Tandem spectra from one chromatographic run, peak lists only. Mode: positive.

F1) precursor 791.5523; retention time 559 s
```
  [146.9846, 7]
  [164.0111, 9]
  [184.0746, 100]
  [185.0777, 11]
  [186.0838, 5]
  [191.1307, 7]
  [605.5433, 13]
  [651.5283, 5]
  [653.5487, 5]
  [735.4915, 6]
```

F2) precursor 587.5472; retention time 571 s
```
  [90.9857, 7]
  [107.0520, 7]
  [113.0612, 5]
  [123.0448, 10]
  [133.1058, 6]
  [153.0841, 6]
  [197.0768, 7]
  [225.0902, 6]
  [299.1403, 6]
  [324.1625, 6]
  [335.2456, 5]
  [417.3639, 6]
  [587.5511, 100]
```

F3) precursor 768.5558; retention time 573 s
```
  [86.1030, 6]
  [97.1068, 4]
  [123.1226, 6]
  [133.0896, 9]
  [146.9851, 9]
  [164.0108, 16]
  [177.1084, 5]
  [184.0748, 100]
  [203.1760, 9]
  [239.2358, 6]
  [341.3045, 13]
  [385.2840, 5]
  [624.4946, 16]
  [625.5217, 9]
  [627.5341, 24]
  [628.5435, 10]
  [629.5491, 9]
  [707.5081, 6]
```

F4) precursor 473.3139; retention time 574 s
```
  [135.0064, 6]
  [229.1045, 4]
  [249.0691, 41]
  [250.0719, 9]
  [251.0477, 4]
  [305.1296, 59]
  [306.1317, 6]
  [361.1904, 100]
  [362.1953, 11]
  [363.2012, 5]
  [417.2549, 6]
```

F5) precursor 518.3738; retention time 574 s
```
  [135.0116, 6]
  [149.0002, 5]
  [235.1716, 4]
  [244.9807, 4]
  [249.0643, 18]
  [305.1282, 52]
  [306.1350, 19]
  [361.1929, 100]
  [362.1556, 5]
  [362.1949, 7]
  [363.2006, 7]
  [417.2525, 40]
  [418.2519, 10]
  [473.3253, 18]
  [474.3129, 7]
```

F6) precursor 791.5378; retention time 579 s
```
  [133.0930, 9]
  [146.9820, 17]
  [164.0092, 11]
  [184.0748, 100]
  [185.0809, 5]
  [611.4918, 4]
  [612.4990, 6]
  [649.5187, 23]
  [650.5088, 8]
  [651.5255, 7]
```

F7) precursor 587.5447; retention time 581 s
```
  [132.1008, 6]
  [135.1205, 6]
  [240.1279, 6]
  [253.1369, 7]
  [268.9595, 5]
  [299.1300, 6]
  [309.1902, 6]
  [353.3094, 6]
  [377.3071, 6]
  [417.3690, 6]
  [425.3860, 7]
  [453.2308, 9]
  [487.3133, 6]
  [577.3475, 6]
  [587.5449, 100]
```

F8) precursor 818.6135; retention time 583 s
```
  [102.0651, 6]
  [103.0798, 11]
  [133.0910, 16]
  [146.9846, 18]
  [159.1429, 9]
  [161.1151, 11]
  [184.0749, 100]
  [185.0776, 16]
  [227.1223, 6]
  [237.1212, 5]
  [360.3181, 6]
  [361.2503, 5]
  [481.2791, 96]
  [482.2843, 35]
  [483.2865, 9]
  [753.5929, 6]
  [757.5358, 7]
  [758.5422, 5]
```

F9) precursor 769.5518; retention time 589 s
```
  [115.0782, 9]
  [119.0839, 8]
  [146.0028, 6]
  [146.9831, 12]
  [164.0082, 10]
  [184.0745, 100]
  [185.0760, 8]
  [203.1757, 8]
  [205.1385, 7]
  [213.1122, 8]
  [227.1322, 7]
  [238.1574, 6]
  [309.1305, 10]
  [311.1445, 10]
  [341.2993, 11]
  [627.5369, 27]
  [628.5289, 6]
  [629.5372, 6]
```

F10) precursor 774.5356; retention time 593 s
```
  [133.0873, 7]
  [146.9837, 6]
  [164.0096, 12]
  [165.1280, 6]
  [177.1102, 6]
  [184.0736, 100]
  [185.0742, 16]
  [195.1063, 8]
  [207.1518, 7]
  [209.1298, 6]
  [244.1688, 8]
  [311.1383, 6]
  [381.2406, 6]
  [385.2779, 6]
  [477.2681, 9]
  [523.3218, 6]
  [731.4886, 10]
  [772.6030, 7]
```

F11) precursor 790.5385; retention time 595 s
```
  [89.0653, 8]
  [103.0783, 12]
  [118.0778, 6]
  [164.0096, 24]
  [165.0105, 9]
  [184.0744, 100]
  [185.0807, 15]
  [219.1687, 6]
  [236.1453, 6]
  [270.9859, 6]
  [467.2413, 6]
  [545.2431, 7]
  [603.5211, 7]
  [647.4812, 6]
  [649.5184, 16]
  [650.5148, 8]
  [666.4651, 8]
  [747.4883, 6]
```

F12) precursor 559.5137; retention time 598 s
```
  [97.0711, 5]
  [133.1023, 4]
  [137.0614, 5]
  [140.0663, 5]
  [181.0877, 7]
  [207.1009, 5]
  [233.1074, 6]
  [409.2194, 6]
  [505.2870, 5]
  [559.5125, 100]
```

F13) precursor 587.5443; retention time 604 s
```
  [93.9976, 6]
  [106.0647, 5]
  [124.0485, 6]
  [133.1131, 5]
  [151.1464, 6]
  [195.1086, 6]
  [206.0979, 6]
  [225.1508, 7]
  [249.1012, 5]
  [265.1045, 5]
  [281.1351, 6]
  [314.9950, 5]
  [388.3271, 5]
  [520.3336, 7]
  [528.3562, 5]
  [587.5447, 100]
```

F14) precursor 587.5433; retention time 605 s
```
  [113.0664, 6]
  [119.0890, 5]
  [123.0786, 5]
  [135.0074, 14]
  [174.9576, 5]
  [193.0876, 5]
  [210.0511, 5]
  [213.0944, 6]
  [244.9819, 7]
  [249.1077, 5]
  [291.1535, 5]
  [297.1607, 5]
  [331.0775, 5]
  [520.3316, 11]
  [521.3344, 6]
  [531.3340, 5]
  [585.5394, 5]
  [587.5413, 100]
```

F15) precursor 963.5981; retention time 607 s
```
  [182.0908, 5]
  [191.1274, 6]
  [293.1864, 5]
  [295.1441, 5]
  [313.1676, 5]
  [337.2713, 14]
  [338.2775, 14]
  [339.2760, 5]
  [369.1922, 8]
  [559.5313, 7]
  [560.5150, 5]
  [618.5157, 7]
  [756.5378, 27]
  [757.5518, 7]
  [773.5112, 5]
  [832.5883, 21]
  [833.6045, 5]
  [963.5989, 100]
```

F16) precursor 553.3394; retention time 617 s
```
  [107.0922, 8]
  [135.0068, 5]
  [137.0583, 8]
  [139.1122, 5]
  [142.9436, 15]
  [225.1203, 5]
  [249.1197, 7]
  [251.1321, 6]
  [282.2793, 8]
  [298.3450, 9]
  [379.1503, 5]
  [441.2123, 14]
  [442.2227, 6]
  [497.2740, 81]
  [498.2793, 16]
  [499.2827, 5]
  [550.6289, 100]
  [551.6271, 69]
```

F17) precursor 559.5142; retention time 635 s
```
  [132.9877, 6]
  [135.0051, 4]
  [143.0570, 3]
  [163.0529, 3]
  [163.0730, 4]
  [181.0849, 7]
  [190.9490, 4]
  [197.1059, 4]
  [221.0963, 3]
  [271.1198, 5]
  [281.1335, 4]
  [289.1833, 3]
  [334.1704, 4]
  [367.1429, 3]
  [369.3599, 4]
  [391.3219, 4]
  [454.2429, 3]
  [559.5110, 100]
```

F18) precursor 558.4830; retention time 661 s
```
  [90.9825, 9]
  [149.0229, 18]
  [153.0550, 11]
  [176.0631, 11]
  [193.0892, 16]
  [216.9213, 17]
  [235.0949, 14]
  [277.1043, 11]
  [287.1110, 10]
  [293.1244, 10]
  [333.1296, 10]
  [502.4723, 9]
  [558.4755, 100]
```

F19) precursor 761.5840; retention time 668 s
```
  [146.9800, 7]
  [158.9679, 6]
  [184.0744, 100]
  [185.0767, 15]
  [226.9501, 16]
  [420.9009, 5]
```

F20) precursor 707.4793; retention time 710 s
```
  [123.0347, 7]
  [125.0008, 6]
  [158.9722, 7]
  [184.0711, 12]
  [192.0744, 6]
  [205.0484, 6]
  [226.9573, 7]
  [240.9622, 6]
  [270.9860, 6]
  [366.2059, 7]
  [419.2154, 6]
  [447.4018, 6]
  [551.3167, 16]
  [607.3867, 10]
  [639.4956, 100]
  [640.5055, 33]
  [641.5022, 12]
  [643.5126, 6]
```

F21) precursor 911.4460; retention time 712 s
```
  [143.0345, 6]
  [158.9682, 14]
  [223.0949, 5]
  [226.9500, 100]
  [230.0860, 7]
  [265.1010, 7]
  [294.9362, 6]
  [296.1212, 10]
  [368.1464, 6]
  [639.4928, 10]
  [647.2981, 6]
  [706.1732, 6]
```

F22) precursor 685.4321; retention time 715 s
```
  [120.0809, 1]
  [123.0422, 4]
  [158.9671, 2]
  [165.0704, 2]
  [165.0940, 2]
  [175.1487, 2]
  [177.0903, 2]
  [181.0751, 2]
  [239.0802, 2]
  [253.1351, 2]
  [270.9730, 2]
  [303.1109, 2]
  [351.2058, 2]
  [553.3995, 2]
  [682.5752, 2]
  [683.5512, 2]
  [683.6243, 2]
  [685.4277, 100]
```

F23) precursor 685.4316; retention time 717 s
```
  [133.0886, 1]
  [158.9639, 1]
  [162.0478, 1]
  [211.0957, 1]
  [217.1252, 1]
  [222.1160, 1]
  [283.2607, 1]
  [323.1383, 1]
  [351.1769, 1]
  [381.1829, 1]
  [395.1525, 1]
  [484.0996, 1]
  [497.2643, 1]
  [552.3290, 1]
  [552.4505, 1]
  [553.3127, 1]
  [683.6122, 1]
  [685.4263, 100]
```

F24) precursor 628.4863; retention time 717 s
```
  [141.0930, 6]
  [197.1188, 5]
  [217.0852, 6]
  [226.9489, 6]
  [235.1224, 7]
  [237.1011, 7]
  [242.9172, 5]
  [251.1187, 6]
  [267.1168, 9]
  [288.0728, 6]
  [303.1743, 8]
  [340.0840, 6]
  [375.1502, 7]
  [430.2260, 6]
  [451.3077, 7]
  [560.4277, 12]
  [560.4901, 100]
  [561.4963, 43]
```

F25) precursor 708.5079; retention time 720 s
```
  [439.1982, 6]
  [495.2582, 64]
  [496.2578, 28]
  [551.3195, 100]
  [552.3210, 33]
  [553.3201, 11]
  [607.3832, 92]
  [608.3850, 50]
  [609.3834, 11]
  [639.4841, 6]
  [663.4462, 79]
  [664.4474, 47]
  [665.4545, 10]
  [666.4495, 4]
```

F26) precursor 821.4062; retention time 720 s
```
  [94.0462, 5]
  [154.1444, 6]
  [157.1097, 7]
  [176.0373, 5]
  [216.9198, 11]
  [226.9503, 10]
  [341.0605, 5]
  [381.2259, 5]
  [545.2567, 5]
  [552.4844, 5]
  [619.2422, 6]
  [645.5561, 5]
  [685.2586, 5]
  [685.4266, 100]
  [686.4313, 45]
  [687.4183, 13]
  [698.4751, 6]
  [756.5410, 23]
```

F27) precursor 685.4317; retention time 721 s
```
  [685.4258, 100]
```

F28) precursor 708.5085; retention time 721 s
```
  [439.1980, 9]
  [495.2573, 50]
  [496.2617, 19]
  [551.3203, 81]
  [552.3220, 32]
  [553.3246, 7]
  [607.3842, 100]
  [608.3893, 36]
  [609.3912, 7]
  [663.4444, 58]
  [664.4498, 31]
  [665.4547, 8]
  [708.4999, 5]
```

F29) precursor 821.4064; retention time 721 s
```
  [156.1374, 7]
  [158.1571, 6]
  [226.9503, 5]
  [329.0084, 4]
  [384.3067, 4]
  [573.4823, 6]
  [685.3378, 4]
  [685.4296, 100]
  [686.4260, 57]
  [687.4298, 9]
  [705.4706, 4]
  [756.5433, 15]
  [757.5302, 5]
```

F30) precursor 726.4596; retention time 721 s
```
  [685.4261, 100]
  [686.4286, 46]
  [687.4337, 11]
```

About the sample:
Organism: Mus musculus
Mass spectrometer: maXis 4G
Run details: extract: methanol-water (7:3); material: stomach; treatment: taurocholic acid gavage
Project: Bile acids gavage experiment
Accession: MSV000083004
